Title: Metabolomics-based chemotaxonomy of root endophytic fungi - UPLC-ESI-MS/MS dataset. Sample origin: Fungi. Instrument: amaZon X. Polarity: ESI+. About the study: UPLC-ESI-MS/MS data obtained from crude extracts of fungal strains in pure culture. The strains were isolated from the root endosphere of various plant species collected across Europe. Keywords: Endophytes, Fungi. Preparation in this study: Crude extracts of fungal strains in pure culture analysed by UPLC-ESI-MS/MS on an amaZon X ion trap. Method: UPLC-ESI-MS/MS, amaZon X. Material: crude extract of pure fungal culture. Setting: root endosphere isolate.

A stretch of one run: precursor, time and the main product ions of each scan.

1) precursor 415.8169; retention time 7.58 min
mz = np.array([353.1583, 356.1749, 364.0833, 366.1606, 378.1779, 382.1359, 384.1611, 396.1174, 397.1350, 398.1166])
y = np.array([13, 13, 13, 18, 17, 34, 20, 100, 27, 98])

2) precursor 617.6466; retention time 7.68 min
mz = np.array([209.0823, 322.1683, 323.1470, 393.2326, 409.2895, 421.2287, 422.1863, 558.1653, 570.9731, 588.9280])
y = np.array([14, 87, 19, 28, 12, 100, 15, 9, 23, 9])

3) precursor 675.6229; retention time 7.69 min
mz = np.array([585.3324, 586.3740, 613.3251, 629.3422, 631.3268, 632.3344, 639.3234, 647.3760, 657.3050, 658.3003])
y = np.array([21, 10, 18, 12, 100, 37, 9, 17, 69, 25])

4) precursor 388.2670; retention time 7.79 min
mz = np.array([314.2691, 315.2441, 326.3209, 350.2844, 352.3096, 353.3209, 368.3288, 369.3459, 370.3092, 371.2939])
y = np.array([29, 5, 5, 8, 100, 27, 58, 14, 82, 16])

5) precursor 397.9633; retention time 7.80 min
mz = np.array([271.1060, 336.1003, 337.1295, 348.1397, 364.0965, 365.0936, 366.1578, 378.1211, 379.1174, 380.1552])
y = np.array([11, 28, 11, 16, 49, 15, 42, 100, 37, 46])

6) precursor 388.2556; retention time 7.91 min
mz = np.array([300.2057, 314.2276, 342.2430, 350.2974, 352.2947, 353.3065, 368.2887, 369.2615, 370.3198, 371.2885])
y = np.array([7, 15, 9, 11, 58, 10, 100, 31, 52, 13])

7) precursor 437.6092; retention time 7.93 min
mz = np.array([247.1665, 265.1501, 267.0967, 365.1422, 393.1439, 406.0995, 418.0966, 419.2413, 420.1727, 421.2129])
y = np.array([29, 49, 38, 31, 49, 25, 50, 93, 100, 48])

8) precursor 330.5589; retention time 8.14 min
mz = np.array([294.2913, 295.3204, 312.3391, 313.3183])
y = np.array([26, 9, 100, 24])

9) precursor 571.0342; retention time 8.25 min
mz = np.array([521.0029, 522.0360, 523.0176, 525.0236, 526.0143, 538.9973, 553.0226, 553.9842, 554.9647, 555.9570])
y = np.array([12, 19, 11, 24, 9, 11, 100, 51, 24, 19])

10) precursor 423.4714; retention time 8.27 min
mz = np.array([257.1102, 281.1007, 335.1993, 349.2884, 379.1711, 395.2284, 404.2130, 405.2293, 406.2633, 407.2672])
y = np.array([16, 21, 17, 17, 16, 19, 27, 100, 55, 70])

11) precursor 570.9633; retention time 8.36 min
mz = np.array([510.9708, 525.0067, 538.9851, 539.9888, 540.9816, 553.0006, 554.0034, 555.0078, 555.9880, 556.9936])
y = np.array([16, 10, 100, 32, 19, 32, 36, 26, 39, 14])

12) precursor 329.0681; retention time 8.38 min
mz = np.array([165.0831, 294.2870, 310.3177, 311.3022, 312.3245])
y = np.array([5, 8, 100, 26, 25])

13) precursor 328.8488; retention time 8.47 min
mz = np.array([294.2433, 310.2919, 311.2943, 312.3600])
y = np.array([6, 100, 25, 12])

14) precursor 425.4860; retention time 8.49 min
mz = np.array([279.1748, 285.1448, 295.1352, 313.2015, 323.2050, 341.1893, 389.2888, 397.2169, 407.2494, 408.3260])
y = np.array([13, 24, 38, 29, 13, 64, 15, 14, 100, 29])

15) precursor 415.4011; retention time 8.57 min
mz = np.array([119.1222, 120.1470, 127.1103, 133.0744, 151.1002, 277.0330, 279.0825, 295.0657, 397.1456, 398.1392])
y = np.array([100, 12, 7, 17, 6, 14, 6, 31, 20, 10])

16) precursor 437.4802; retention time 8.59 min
mz = np.array([161.0576, 189.1063, 219.1798, 303.0660, 304.0348, 401.2455, 418.1787, 419.2070, 420.2128, 421.2453])
y = np.array([13, 9, 10, 100, 10, 15, 21, 89, 20, 9])

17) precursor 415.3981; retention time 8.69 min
mz = np.array([119.1336, 133.1027, 276.9668, 295.0783, 353.1453, 380.2515, 396.3235, 397.1053, 398.3519, 399.3940])
y = np.array([100, 15, 13, 23, 10, 11, 11, 17, 94, 15])

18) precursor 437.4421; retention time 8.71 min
mz = np.array([124.0990, 161.1268, 162.0689, 263.1273, 303.0818, 391.2127, 418.2782, 419.2440, 420.2100, 421.3073])
y = np.array([11, 46, 11, 11, 48, 16, 68, 100, 48, 19])

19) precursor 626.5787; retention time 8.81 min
mz = np.array([407.2313, 481.2947, 499.2905, 540.2260, 582.2759, 583.3212, 607.3110, 608.2855, 609.2721, 610.2415])
y = np.array([13, 19, 34, 14, 39, 13, 20, 100, 47, 23])

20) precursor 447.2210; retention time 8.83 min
mz = np.array([247.1710, 346.1127, 427.2607, 428.2602, 429.2743, 430.3006])
y = np.array([20, 9, 18, 10, 100, 39])

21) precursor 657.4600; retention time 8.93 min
mz = np.array([232.1269, 398.2686, 426.2764, 451.2231, 511.3187, 512.3116, 622.2975, 639.3564, 640.3102, 641.2582])
y = np.array([27, 22, 24, 18, 42, 18, 18, 51, 100, 17])

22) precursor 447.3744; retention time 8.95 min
mz = np.array([196.0897, 218.1038, 236.1107, 247.1543, 336.1651, 415.2942, 427.2951, 428.2778, 429.2912, 430.2793])
y = np.array([12, 63, 11, 17, 100, 12, 30, 29, 88, 26])

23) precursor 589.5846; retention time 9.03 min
mz = np.array([357.2804, 421.1842, 442.2904, 443.2893, 461.2978, 462.2727, 544.2848, 545.2584, 572.2666, 573.3013])
y = np.array([15, 17, 17, 57, 86, 24, 100, 32, 88, 31])

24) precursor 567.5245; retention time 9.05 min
mz = np.array([214.1198, 215.0988, 232.0995, 318.2308, 319.2173, 421.3268, 548.2006, 549.3335, 550.2864, 551.2399])
y = np.array([17, 6, 15, 100, 16, 6, 6, 19, 65, 18])

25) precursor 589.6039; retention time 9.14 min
mz = np.array([261.0039, 391.2649, 409.2811, 443.2933, 461.2884, 544.2577, 545.2408, 571.2861, 572.2561, 573.2766])
y = np.array([27, 61, 39, 48, 62, 89, 38, 27, 100, 38])

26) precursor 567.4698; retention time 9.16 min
mz = np.array([214.1096, 215.0781, 232.1096, 318.2402, 319.2584, 354.1778, 548.2355, 549.3151, 550.2479, 551.2397])
y = np.array([22, 10, 22, 100, 16, 13, 20, 30, 58, 23])

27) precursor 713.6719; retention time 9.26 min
mz = np.array([567.3346, 569.1738, 570.1659, 585.3309, 650.3306, 668.3517, 694.3571, 695.3474, 696.3341, 697.3120])
y = np.array([29, 81, 21, 17, 27, 31, 18, 100, 74, 31])

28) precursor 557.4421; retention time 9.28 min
mz = np.array([214.1503, 525.0201, 526.0106, 527.0522, 539.0209, 540.0234, 540.9630])
y = np.array([7, 45, 33, 11, 100, 36, 8])

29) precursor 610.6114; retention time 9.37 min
mz = np.array([314.2513, 395.2169, 407.2585, 425.2693, 463.2614, 481.3273, 524.2824, 542.2428, 592.2986, 593.3136])
y = np.array([19, 8, 15, 15, 9, 11, 9, 18, 100, 32])

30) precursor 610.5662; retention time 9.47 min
mz = np.array([314.1982, 425.2253, 463.2954, 481.2654, 524.2844, 540.2203, 542.2592, 591.2881, 592.3259, 593.3103])
y = np.array([19, 11, 12, 11, 9, 15, 15, 42, 100, 29])
